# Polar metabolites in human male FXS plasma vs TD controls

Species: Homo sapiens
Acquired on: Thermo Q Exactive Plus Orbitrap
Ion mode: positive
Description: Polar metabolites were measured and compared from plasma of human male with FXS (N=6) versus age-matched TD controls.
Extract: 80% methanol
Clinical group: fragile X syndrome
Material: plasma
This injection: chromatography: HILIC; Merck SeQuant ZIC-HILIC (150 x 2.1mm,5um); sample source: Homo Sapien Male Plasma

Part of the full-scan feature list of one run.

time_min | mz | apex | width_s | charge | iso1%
5.65 | 339.373 | 2.0e5 | 59 | - | -
5.65 | 321.202 | 1.6e5 | 14 | - | -
5.65 | 428.275 | 1.4e5 | 44 | - | -
5.68 | 127.073 | 2.1e5 | 16 | - | -
5.68 | 105.045 | 1.3e5 | 40 | - | -
5.70 | 175.071 | 5.4e5 | 14 | - | -
5.70 | 176.139 | 3.6e5 | 16 | - | -
5.70 | 223.165 | 3.0e5 | 26 | - | -
5.70 | 109.063 | 1.7e5 | 13 | - | -
5.70 | 303.191 | 1.5e5 | 11 | - | -
5.72 | 118.712 | 1.6e5 | 14 | - | -
5.72 | 174.112 | 1.4e5 | 41 | - | -
5.72 | 90.055 | 9.4e4 | 27 | - | -
5.75 | 295.201 | 3.2e5 | 16 | - | -
5.75 | 288.191 | 3.1e5 | 16 | - | -
5.75 | 247.092 | 2.8e5 | 14 | - | -
5.75 | 117.465 | 1.5e5 | 14 | - | -
5.75 | 194.022 | 1.0e5 | 16 | - | -
5.77 | 138.048 | 5.3e5 | 16 | - | -
5.77 | 221.186 | 3.8e5 | 7 | - | -
5.77 | 170.060 | 2.6e5 | 16 | - | -
5.77 | 87.027 | 1.6e5 | 11 | - | -
5.77 | 193.133 | 1.4e5 | 57 | - | -
5.80 | 159.113 | 5.1e5 | 57 | - | -
5.80 | 151.062 | 4.7e5 | 16 | - | -
5.80 | 118.102 | 3.7e5 | 19 | - | -
5.80 | 152.054 | 2.6e5 | 21 | - | -
5.82 | 118.066 | 5.1e5 | 17 | - | -
5.82 | 132.081 | 4.2e5 | 17 | - | -
5.82 | 227.079 | 3.8e5 | 14 | - | -
5.82 | 102.055 | 2.8e5 | 19 | - | -
5.82 | 158.040 | 2.7e5 | 23 | - | -
5.82 | 134.035 | 1.9e5 | 9 | - | -
5.82 | 283.074 | 1.2e5 | 11 | - | -
5.84 | 175.144 | 1.7e5 | 10 | - | -
5.84 | 174.124 | 1.5e5 | 17 | - | -
5.84 | 88.022 | 1.4e5 | 146 | - | -
5.84 | 269.128 | 7.4e4 | 17 | - | -
5.87 | 188.128 | 4.5e5 | 26 | - | -
5.87 | 248.149 | 2.4e5 | 16 | - | -
